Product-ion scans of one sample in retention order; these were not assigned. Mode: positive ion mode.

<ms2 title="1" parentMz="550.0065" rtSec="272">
<mz>87.0466 89.0601 115.9570 117.0633 117.0884 133.0842 175.9874 177.1151 183.1388 203.1275 221.1389 293.1803 509.9693 526.9871</mz>
<I>31 34 27 19 17 100 29 63 21 18 22 20 19 25</I>
</ms2>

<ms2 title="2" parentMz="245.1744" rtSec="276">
<mz>81.0689 163.1457 173.1345 181.1577 185.1185 186.9324 191.1542 209.9870 210.8237 217.0274 245.1714</mz>
<I>14 27 14 18 11 15 12 3 3 8 100</I>
</ms2>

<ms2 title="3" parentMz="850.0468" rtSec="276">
<mz>129.0732 173.0977 177.0934 219.1311 275.1635 359.9526 368.1396 431.9438 543.9619 655.9872 675.9859 808.0050 809.0009 850.0504</mz>
<I>5 5 6 7 10 8 6 7 10 7 9 100 18 42</I>
</ms2>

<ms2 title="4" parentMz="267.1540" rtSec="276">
<mz>95.0824 193.0822 207.0947 223.2029 245.0501 245.0995 251.2067 263.0565</mz>
<I>55 49 46 51 46 53 100 46</I>
</ms2>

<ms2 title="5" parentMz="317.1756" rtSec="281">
<mz>85.0970 97.1026 98.0992 111.1145 125.1299 139.1464 149.0566 172.1191 207.0982 259.0918 273.0956 277.1901 299.1672 315.2718</mz>
<I>16 51 20 59 22 21 31 17 29 21 28 62 100 17</I>
</ms2>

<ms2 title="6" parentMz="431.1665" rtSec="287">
<mz>131.9806 151.0766 222.9769 240.9782 330.0934 331.1013 347.1224 349.1107 367.1248 385.1339 390.1419 407.1477 408.1445 409.1519</mz>
<I>11 10 10 26 12 34 17 100 29 31 35 10 35 10</I>
</ms2>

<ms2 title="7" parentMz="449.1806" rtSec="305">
<mz>127.1101 128.0766 131.0815 133.0880 163.1114 171.1359 221.1420 269.2070 271.1982 351.2148 352.2141 353.2039 447.2484 449.1857</mz>
<I>13 9 10 29 14 65 13 16 12 97 18 13 15 100</I>
</ms2>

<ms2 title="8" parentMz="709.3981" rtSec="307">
<mz>117.0877 176.1076 183.1726 199.1643 225.1243 324.9337 331.1622 489.0959 507.1078 508.0940 520.3153 651.3825 671.2513 709.3973</mz>
<I>6 7 9 5 6 8 6 12 7 6 5 6 11 100</I>
</ms2>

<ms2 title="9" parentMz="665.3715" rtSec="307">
<mz>164.9549 213.1118 249.0202 253.1152 337.2367 347.1259 353.1414 354.1347 355.1372 365.2732 379.1426 642.3383 653.3549 665.3683</mz>
<I>31 25 30 24 29 27 38 37 43 25 27 26 25 100</I>
</ms2>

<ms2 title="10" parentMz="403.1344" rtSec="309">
<mz>113.0990 113.9645 128.1141 211.9302 229.9403 241.1256 259.1335 277.1494 300.1715 305.0206 357.1000 380.1237 398.1252 399.1240</mz>
<I>27 61 37 92 97 39 100 51 71 25 66 71 90 61</I>
</ms2>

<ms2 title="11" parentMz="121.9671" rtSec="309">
<mz>93.0704 121.9664</mz>
<I>11 100</I>
</ms2>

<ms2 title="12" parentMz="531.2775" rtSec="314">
<mz>98.9830 100.0850 118.0856 119.0872 133.0599 141.0921 263.1290 264.1685 281.1533 285.0721 415.2047 471.2470 473.2781 529.3291</mz>
<I>14 18 100 30 15 16 25 12 13 11 15 12 13 12</I>
</ms2>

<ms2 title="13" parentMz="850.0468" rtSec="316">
<mz>299.1675 300.1747 319.9340 339.9342 543.9600 675.9816 676.9723 808.0010 809.0172 850.0471</mz>
<I>12 5 6 5 6 12 5 100 11 50</I>
</ms2>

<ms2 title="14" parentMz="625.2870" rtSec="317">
<mz>171.1317 289.9497 387.1744 445.3145 446.3165 499.3296 527.3214 528.3210 540.0034 545.3358 546.3389 622.0346 623.0290 625.2854</mz>
<I>4 3 5 61 12 3 60 21 3 11 4 15 12 100</I>
</ms2>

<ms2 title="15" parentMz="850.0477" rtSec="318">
<mz>248.9148 299.1614 299.9228 319.9379 563.9614 675.9775 808.0011 809.0084 850.0483</mz>
<I>5 24 4 6 6 8 100 23 41</I>
</ms2>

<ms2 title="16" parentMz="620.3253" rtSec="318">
<mz>133.0841 227.9155 246.9145 259.1691 285.9461 289.9456 290.9287 321.1402 413.9755 463.1502 527.3216 540.0038 603.3055 620.3333</mz>
<I>36 51 43 48 40 46 42 78 59 48 37 100 55 67</I>
</ms2>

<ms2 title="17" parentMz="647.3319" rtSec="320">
<mz>133.0851 143.0330 177.1103 185.1883 225.0061 229.2125 273.2425 313.0591 349.1107 357.0863 467.3567 468.3615 507.1739 647.3301</mz>
<I>25 41 32 23 100 50 77 41 36 56 50 37 42 66</I>
</ms2>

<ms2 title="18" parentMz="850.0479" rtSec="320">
<mz>299.1581 431.9572 471.9531 574.3306 635.9665 675.9836 808.0031 808.9935 850.0553</mz>
<I>10 4 6 7 5 9 100 14 19</I>
</ms2>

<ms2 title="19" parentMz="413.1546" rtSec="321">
<mz>119.0881 203.9571 240.9767 285.1554 331.1059 348.1159 349.1126 350.1151 367.1249 372.1315 385.1313 386.1344 390.1198 391.1305</mz>
<I>10 16 19 11 48 11 100 28 72 12 42 16 16 14</I>
</ms2>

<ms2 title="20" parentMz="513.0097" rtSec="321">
<mz>206.9815 282.9889 284.9874 358.9976 360.9931 435.0055 437.0018 438.9996 511.0128 513.0104</mz>
<I>100 23 7 17 12 21 24 5 14 21</I>
</ms2>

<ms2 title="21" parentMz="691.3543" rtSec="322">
<mz>133.0861 143.0333 177.1137 206.9974 225.0056 229.2136 273.2404 313.0564 331.1024 357.0850 511.3770 512.3818 551.1967 691.3593</mz>
<I>33 29 23 18 100 64 46 27 18 61 48 29 47 56</I>
</ms2>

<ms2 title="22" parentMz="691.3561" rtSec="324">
<mz>197.1340 225.0035 239.1488 273.2428 313.0612 330.0868 395.1484 414.1309 463.2480 467.3572 511.3914 613.3221 689.4467 691.3605</mz>
<I>18 100 23 46 25 21 20 22 19 20 47 21 41 65</I>
</ms2>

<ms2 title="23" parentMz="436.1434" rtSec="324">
<mz>156.9999 183.1020 206.9802 289.1499 313.1561 315.1626 333.1695 334.1783 351.1463 395.1106 396.1255 413.1282 414.1292 415.1284</mz>
<I>6 6 12 7 9 17 100 19 6 19 7 92 11 13</I>
</ms2>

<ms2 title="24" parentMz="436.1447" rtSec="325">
<mz>134.0917 139.9885 193.0726 225.0241 253.2190 282.9915 333.1715 351.1443 369.1624 374.1582 377.1359 397.1301 413.1369 415.1060</mz>
<I>29 33 36 22 28 39 100 66 29 51 33 25 80 26</I>
</ms2>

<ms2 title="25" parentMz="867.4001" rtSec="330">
<mz>225.0076 665.4483 666.4423 667.4476 719.4532 720.4575 749.4461 823.4029 824.4108 825.4125 826.4092 846.3952 847.4247 867.3989</mz>
<I>6 11 7 4 29 12 5 57 28 7 5 3 6 100</I>
</ms2>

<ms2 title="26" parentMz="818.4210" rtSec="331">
<mz>219.1424 245.1463 534.7257 603.4172 621.4174 650.2922 703.4318 704.4324 722.4302 779.3738 801.3927 802.3849 803.4191 804.3935</mz>
<I>28 31 23 33 64 26 36 30 28 23 100 36 23 25</I>
</ms2>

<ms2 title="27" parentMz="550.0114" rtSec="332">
<mz>115.9607 133.9662 143.1068 149.1357 202.9666 210.9160 255.1653 295.1924 321.9254 354.2281 496.9672 526.9935 535.9866 547.3610</mz>
<I>100 36 22 26 27 29 25 26 29 22 22 40 34 21</I>
</ms2>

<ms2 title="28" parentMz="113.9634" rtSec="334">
<mz>90.9509 113.9656</mz>
<I>35 100</I>
</ms2>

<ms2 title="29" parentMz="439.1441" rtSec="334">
<mz>179.0013 205.0108 271.1267 289.1425 333.1710 334.1814 359.1877 360.1866 439.1425</mz>
<I>4 5 5 6 17 4 100 26 40</I>
</ms2>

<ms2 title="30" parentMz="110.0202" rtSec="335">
<mz>82.9344 87.0041 99.0128 110.0212</mz>
<I>71 68 100 78</I>
</ms2>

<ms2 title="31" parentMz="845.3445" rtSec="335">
<mz>159.1180 178.9987 205.0167 289.1481 333.1736 357.1942 359.1873 360.1893 439.1443 765.3858 766.3881 808.0012 843.3747 845.3489</mz>
<I>4 4 5 5 11 4 100 23 4 25 11 23 9 59</I>
</ms2>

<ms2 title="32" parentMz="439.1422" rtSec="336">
<mz>179.0058 205.0168 213.0907 289.1433 295.2276 313.1490 333.1792 357.1910 359.1862 360.1902 361.2023 381.1714 437.2548 439.1422</mz>
<I>8 10 4 13 4 4 7 5 100 13 5 5 5 35</I>
</ms2>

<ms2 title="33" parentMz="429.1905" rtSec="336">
<mz>142.9387 154.9952 155.1714 177.1053 195.1226 196.1269 198.1510 243.2278 249.1056 349.2926 350.2952 351.3005 365.1549 429.1920</mz>
<I>11 6 5 5 33 8 6 10 5 94 15 8 6 100</I>
</ms2>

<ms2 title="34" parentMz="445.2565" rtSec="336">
<mz>107.0690 195.1229 206.0760 249.1191 301.1427 303.1577 305.2665 306.2828 340.3244 349.2890 350.2945 363.3075 366.3228 401.1248</mz>
<I>14 29 14 11 24 47 73 15 15 100 55 15 30 11</I>
</ms2>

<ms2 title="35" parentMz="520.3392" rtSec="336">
<mz>184.0754 207.0545 214.1775 219.1367 226.1412 227.1372 263.2358 277.1749 317.2082 349.2920 486.2953 517.2400 518.3179 520.3439</mz>
<I>100 24 24 22 23 22 24 22 30 21 21 23 43 98</I>
</ms2>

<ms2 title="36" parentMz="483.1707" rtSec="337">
<mz>199.1673 249.0368 359.1850 401.2169 403.2142 404.2167 483.1684</mz>
<I>18 6 15 5 100 25 53</I>
</ms2>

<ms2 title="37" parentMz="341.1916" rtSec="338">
<mz>89.0320 95.0463 110.0988 177.1247 212.0462 235.1678 240.2314 277.2157 281.2422 283.1870 300.0230 339.1103 339.2564 341.1933</mz>
<I>2 3 2 2 3 2 11 3 2 4 2 2 3 100</I>
</ms2>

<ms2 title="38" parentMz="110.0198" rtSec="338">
<mz>77.9950 90.9020 99.0138 110.0182</mz>
<I>17 51 100 85</I>
</ms2>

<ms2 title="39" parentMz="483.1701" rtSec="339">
<mz>199.1685 200.1713 359.1874 403.2135 404.2173 481.3331 483.1761</mz>
<I>100 14 6 47 13 8 17</I>
</ms2>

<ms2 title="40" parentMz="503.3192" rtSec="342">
<mz>95.0823 181.1599 191.0876 199.1695 201.0846 210.1095 239.1438 256.1066 293.0712 309.1893 389.1230 415.2560 425.0919 503.3175</mz>
<I>6 7 6 5 7 6 6 5 6 6 5 5 8 100</I>
</ms2>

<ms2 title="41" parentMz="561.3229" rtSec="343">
<mz>109.0995 187.1189 199.1717 219.2129 227.1248 227.2099 287.0157 307.1345 407.1867 503.3240 537.2703 545.3798 559.3783 561.3255</mz>
<I>2 2 4 2 2 2 2 2 2 8 2 2 3 100</I>
</ms2>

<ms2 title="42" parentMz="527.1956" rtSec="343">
<mz>249.0422 333.1702 359.1845 403.2071 445.2465 447.2408 448.2421 527.1993</mz>
<I>6 6 12 11 4 100 25 50</I>
</ms2>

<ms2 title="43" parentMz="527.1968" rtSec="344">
<mz>101.0576 199.1679 227.2040 249.0359 321.9161 328.0168 359.1915 403.2145 445.2345 446.2813 447.2426 448.2490 489.2349 527.2020</mz>
<I>8 15 12 12 7 9 14 9 11 8 100 23 7 47</I>
</ms2>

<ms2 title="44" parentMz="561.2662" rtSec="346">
<mz>133.0847 177.1111 243.2249 283.1775 287.2582 294.2053 327.1985 441.3225 442.3288 481.3036 481.3726 482.3766 483.3804 561.2678</mz>
<I>1 3 1 1 1 4 1 4 2 1 18 5 2 100</I>
</ms2>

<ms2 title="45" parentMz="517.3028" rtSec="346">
<mz>133.0846 177.1087 243.2302 283.1772 437.3457 438.3477 439.3531 455.3569</mz>
<I>7 7 6 12 100 27 6 5</I>
</ms2>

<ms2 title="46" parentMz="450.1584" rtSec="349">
<mz>237.0909 241.1316 303.1613 329.1738 330.1778 347.1870 348.1949 388.1985 408.1354 409.1315 410.1323 427.1446 428.1451 429.1488</mz>
<I>6 6 22 16 6 100 25 5 6 31 8 46 14 6</I>
</ms2>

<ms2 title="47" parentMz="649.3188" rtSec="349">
<mz>133.0847 162.1181 177.1093 199.2012 225.0094 225.1584 296.2938 297.2391 355.2286 415.2473 529.3703 569.4281 570.4209 649.3181</mz>
<I>10 5 19 6 5 6 5 14 5 7 22 50 12 100</I>
</ms2>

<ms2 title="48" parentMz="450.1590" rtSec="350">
<mz>95.0883 132.0663 205.0823 234.9604 255.1049 308.2112 319.1702 347.1911 348.1830 350.2029 373.2029 409.1283 427.1401 429.1476</mz>
<I>18 15 18 16 14 16 14 100 20 19 14 26 25 14</I>
</ms2>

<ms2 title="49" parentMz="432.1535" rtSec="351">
<mz>113.9641 206.0731 211.9299 229.9448 237.0541 299.1289 301.1481 319.1540 337.1667 391.1326 392.1242 409.1323 427.1461 428.1436</mz>
<I>15 9 36 37 13 16 10 41 11 21 13 37 100 15</I>
</ms2>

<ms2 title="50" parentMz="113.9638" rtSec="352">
<mz>79.9725 95.0854 108.9567 113.9640</mz>
<I>3 14 26 100</I>
</ms2>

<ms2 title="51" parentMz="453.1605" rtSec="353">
<mz>178.9979 262.8936 303.1664 347.1882 348.1926 371.2111 373.2002 374.2061 375.2236 453.1598</mz>
<I>5 4 6 18 6 6 100 19 4 23</I>
</ms2>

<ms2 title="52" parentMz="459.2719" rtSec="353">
<mz>117.0940 151.0965 153.1004 215.2252 236.9838 242.9994 317.1752 319.2824 320.2893 321.2939 380.3412 381.2044 418.1700</mz>
<I>4 18 5 5 4 4 6 100 26 10 7 6 4</I>
</ms2>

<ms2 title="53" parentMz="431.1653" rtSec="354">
<mz>113.9628 131.9746 211.9286 229.9411 269.1515 287.1641 305.1756 328.1899 385.1353 403.1421 408.1503 409.1512 410.1546 426.1583</mz>
<I>70 23 38 52 25 100 25 41 65 100 99 26 19 53</I>
</ms2>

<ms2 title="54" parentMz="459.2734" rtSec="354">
<mz>89.0563 99.0796 132.1040 167.1130 193.1237 226.1797 265.1642 283.1879 319.2823 363.3114 365.2789 369.1687 380.3336 413.1590</mz>
<I>19 20 20 30 21 21 15 25 53 100 14 22 37 14</I>
</ms2>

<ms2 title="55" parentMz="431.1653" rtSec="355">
<mz>177.1110 211.9254 229.9407 265.1409 269.1542 287.1657 288.1651 328.1956 385.1317 403.1447 404.1519 408.1501 409.1541 426.1587</mz>
<I>19 61 43 22 22 100 30 27 62 99 29 78 22 52</I>
</ms2>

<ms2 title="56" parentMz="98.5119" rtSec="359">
<mz>88.9510 89.5065 98.5115</mz>
<I>11 11 100</I>
</ms2>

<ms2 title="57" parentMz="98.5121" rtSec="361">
<mz>87.0028 98.5107</mz>
<I>42 100</I>
</ms2>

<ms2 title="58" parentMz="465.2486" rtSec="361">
<mz>133.0867 177.1073 214.1863 253.9330 265.2113 300.9256 325.1994 326.1713 361.1674 379.1777 385.2904 386.2892 463.3046 465.2420</mz>
<I>7 7 5 8 6 6 6 6 10 7 100 27 7 65</I>
</ms2>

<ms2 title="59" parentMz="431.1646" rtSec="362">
<mz>160.9959 183.0459 211.9366 240.1644 247.1753 287.1756 328.1869 401.1905 403.1335 408.1479 423.2611 425.9260 426.1964 429.3203</mz>
<I>5 4 5 5 5 7 5 7 6 7 5 4 5 100</I>
</ms2>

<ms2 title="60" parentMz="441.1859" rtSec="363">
<mz>181.0285 207.0841 291.1366 359.1360 375.1100 377.1422 378.1509 379.1388 395.1016 395.1557 396.1561 413.1627 418.1696 439.2386</mz>
<I>19 16 27 24 16 69 25 19 21 100 26 91 36 23</I>
</ms2>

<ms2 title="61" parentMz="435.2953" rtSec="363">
<mz>89.0568 97.0996 98.9841 111.0450 145.1194 155.0685 156.0776 163.1338 173.0790 217.1090 255.1613 273.1643 291.1757 317.1938</mz>
<I>22 13 14 16 44 29 20 50 16 34 40 23 17 100</I>
</ms2>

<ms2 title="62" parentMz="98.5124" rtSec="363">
<mz>87.0060 88.1289 90.9492 98.5117</mz>
<I>39 6 26 100</I>
</ms2>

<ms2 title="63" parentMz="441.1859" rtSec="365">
<mz>179.0527 193.0649 199.0415 296.1856 313.1869 359.1304 377.1421 378.1440 395.1513 396.1550 400.1582 413.1582 414.1687 418.1609</mz>
<I>12 11 14 11 19 15 23 12 100 29 17 74 15 30</I>
</ms2>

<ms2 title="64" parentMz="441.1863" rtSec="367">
<mz>111.1140 169.0325 240.9880 291.1381 292.1452 311.0599 340.3193 377.1420 378.1464 395.1531 396.1593 413.1648 414.1639 418.1669</mz>
<I>11 14 12 15 12 11 12 48 12 100 27 80 22 28</I>
</ms2>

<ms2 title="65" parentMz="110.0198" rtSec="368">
<mz>82.9373 87.0027 90.9480 95.9499 99.0146</mz>
<I>62 91 46 67 100</I>
</ms2>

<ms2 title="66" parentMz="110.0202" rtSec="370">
<mz>78.9045 98.5108 99.0116</mz>
<I>4 100 17</I>
</ms2>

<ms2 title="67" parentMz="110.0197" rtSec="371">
<mz>87.0032 90.9418 98.9529 99.0095 99.9499</mz>
<I>100 23 35 93 40</I>
</ms2>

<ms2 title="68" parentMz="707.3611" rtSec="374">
<mz>169.1240 175.1136 177.1093 257.2560 299.1631 317.2016 397.2486 587.4102 627.4698 628.4691 629.4879 705.3914 705.4336 707.3619</mz>
<I>3 3 5 4 6 3 3 17 16 7 3 3 6 100</I>
</ms2>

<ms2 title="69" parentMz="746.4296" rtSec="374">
<mz>359.1259 375.1324 377.1388 395.1546 413.1644 649.4507 650.4550 651.4572</mz>
<I>5 4 4 11 7 100 32 6</I>
</ms2>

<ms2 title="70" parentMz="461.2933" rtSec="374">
<mz>89.0603 133.0864 134.0937 177.1113 199.2105 210.1215 221.1382 227.2014 228.2002 361.2024 395.1570 419.1643 436.1915 459.3271</mz>
<I>29 25 14 31 8 8 10 100 13 19 7 7 13 83</I>
</ms2>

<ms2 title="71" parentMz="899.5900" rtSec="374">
<mz>172.1035 177.0121 222.0278 247.1642 309.1573 352.9818 596.3651 669.3516 679.3678 684.4250 859.3900 895.6557 897.5063 899.5992</mz>
<I>3 3 3 3 2 2 2 2 3 3 3 3 3 100</I>
</ms2>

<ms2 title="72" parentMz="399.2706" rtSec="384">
<mz>131.0676 173.0945 177.0860 195.1192 201.1292 283.2628 296.2906 297.2963 309.2618 324.2780 360.2004 363.3028 381.3117 399.2695</mz>
<I>11 10 9 9 12 51 42 14 10 11 10 17 20 100</I>
</ms2>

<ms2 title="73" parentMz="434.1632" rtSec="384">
<mz>121.0650 145.1243 155.0396 243.1109 287.1653 310.2804 311.1650 311.2906 331.1932 332.1869 372.2235 411.1544 429.1616 434.1635</mz>
<I>8 84 7 7 9 7 8 10 100 20 20 31 27 9</I>
</ms2>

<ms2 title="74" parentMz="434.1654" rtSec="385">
<mz>145.1191 263.1084 311.2840 313.1849 329.1862 331.1918 332.1964 349.2083 372.2238 411.1464 429.1320 429.1616 430.1622 431.1534</mz>
<I>34 11 10 12 12 100 21 17 16 31 9 15 11 9</I>
</ms2>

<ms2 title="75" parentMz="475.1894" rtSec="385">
<mz>313.1783 329.1934 331.1942 332.1986 349.2057 372.2230 411.1511 412.1562 429.1589 431.1626 434.1618 452.1676 473.3091 473.3478</mz>
<I>8 11 100 34 11 16 50 9 31 11 48 9 11 27</I>
</ms2>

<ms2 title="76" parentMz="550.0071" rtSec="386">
<mz>115.9597 133.9707 202.9558 325.3244 341.9235 356.9382 427.3996 444.3387 452.9817 453.9508 509.0598 509.4872 526.9881 527.4936</mz>
<I>100 46 42 34 40 32 30 35 41 37 35 32 43 31</I>
</ms2>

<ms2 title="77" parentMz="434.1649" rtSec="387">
<mz>133.9810 136.0754 205.0690 223.0723 287.1678 311.1650 329.1982 331.1946 332.1913 335.1803 372.2229 411.1467 429.1557 434.1661</mz>
<I>10 8 8 9 10 14 13 100 15 9 28 39 28 24</I>
</ms2>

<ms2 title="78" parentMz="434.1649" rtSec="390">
<mz>310.2813 311.1635 313.1808 314.1772 329.1970 331.1925 332.2004 333.1979 372.2204 373.2245 388.2173 411.1443 431.1540 432.3530</mz>
<I>9 6 15 7 9 100 12 8 13 13 6 16 7 7</I>
</ms2>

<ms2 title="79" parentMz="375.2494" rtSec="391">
<mz>95.0881 151.9826 170.1136 237.0619 240.1570 253.8850 279.0860 288.0268 296.0915 303.1570 353.1805 355.2044 373.3596 375.2515</mz>
<I>5 5 5 6 4 5 6 5 6 4 6 5 5 100</I>
</ms2>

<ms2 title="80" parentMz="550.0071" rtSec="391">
<mz>89.0599 113.9668 115.9603 127.0341 133.9713 151.9804 175.9978 177.1206 236.9569 247.9301 451.9498 526.9987 545.9696 548.4037</mz>
<I>51 39 95 41 67 47 38 57 58 73 38 100 40 39</I>
</ms2>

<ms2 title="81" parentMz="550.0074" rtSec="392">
<mz>97.1012 102.0685 113.9632 115.9595 133.0849 133.9692 165.9409 229.9281 283.2580 284.2751 526.9937 545.9517 547.2759 548.2790</mz>
<I>24 26 23 100 41 61 39 62 25 26 62 35 78 23</I>
</ms2>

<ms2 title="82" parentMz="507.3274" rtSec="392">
<mz>93.0739 115.0741 133.0909 134.0932 175.0929 200.1006 235.1283 281.1157 309.2839 364.0891 501.3315 505.3282 505.3461 507.3302</mz>
<I>9 9 11 12 17 12 9 10 22 9 9 11 10 100</I>
</ms2>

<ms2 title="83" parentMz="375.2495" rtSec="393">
<mz>135.1231 144.9930 211.0699 245.0471 245.2270 253.0246 264.0329 295.2189 307.1239 312.8248 350.1758 354.1231 365.1495 375.2460</mz>
<I>19 18 17 18 12 15 15 14 12 12 13 14 12 100</I>
</ms2>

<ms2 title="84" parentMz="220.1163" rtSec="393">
<mz>95.0825 97.1003 99.9480 137.0532 164.9823 165.9836 186.0025 187.9991 189.0102 211.2062 212.2057</mz>
<I>6 6 6 7 21 6 15 100 7 4 5</I>
</ms2>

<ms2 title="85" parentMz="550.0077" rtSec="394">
<mz>93.0713 95.0108 113.9642 115.9604 133.0871 133.9729 177.1079 184.9504 221.1472 283.2594 299.1292 527.4927 547.2734 548.2717</mz>
<I>37 33 43 99 38 100 44 38 27 61 64 36 35 34</I>
</ms2>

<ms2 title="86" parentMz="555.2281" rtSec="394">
<mz>133.0824 176.9987 177.1102 205.0209 221.1348 239.2338 283.2593 299.1316 343.1955 361.2021 371.2362 475.2724 476.2773 555.2255</mz>
<I>17 17 15 13 15 13 14 13 13 21 13 100 22 89</I>
</ms2>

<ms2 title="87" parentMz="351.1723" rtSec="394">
<mz>175.1459 229.0576 261.2168 277.0792 285.1167 286.1154 287.1265 305.1416 309.1499 323.1507 327.1590 328.1564 329.1588 351.1718</mz>
<I>22 20 31 22 40 19 29 78 32 52 58 100 30 20</I>
</ms2>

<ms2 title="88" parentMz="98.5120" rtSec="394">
<mz>87.0047 96.0095</mz>
<I>100 32</I>
</ms2>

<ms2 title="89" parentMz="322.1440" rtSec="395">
<mz>151.0227 193.0691 215.0365 233.1901 235.0993 279.0939 281.1152 297.1182 299.1287 300.1377 301.0670 301.1229 320.1822 322.1430</mz>
<I>8 12 20 7 7 19 11 11 100 10 9 7 8 15</I>
</ms2>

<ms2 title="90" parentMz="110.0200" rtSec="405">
<mz>77.9972 87.0062 90.9472 98.9585 99.9490</mz>
<I>37 100 47 13 46</I>
</ms2>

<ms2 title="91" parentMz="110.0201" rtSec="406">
<mz>87.0052 90.9519 99.0097 99.9489</mz>
<I>56 31 100 39</I>
</ms2>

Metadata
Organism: Homo sapiens
Instrument: maXis
Study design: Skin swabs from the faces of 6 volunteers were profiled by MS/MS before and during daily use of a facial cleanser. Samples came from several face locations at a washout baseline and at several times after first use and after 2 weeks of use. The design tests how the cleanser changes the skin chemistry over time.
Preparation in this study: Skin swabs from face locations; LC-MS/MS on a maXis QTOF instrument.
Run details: treatment: Colgate facial cleanser; material: facial skin swab; time: day 14, 88 hours after use
Study: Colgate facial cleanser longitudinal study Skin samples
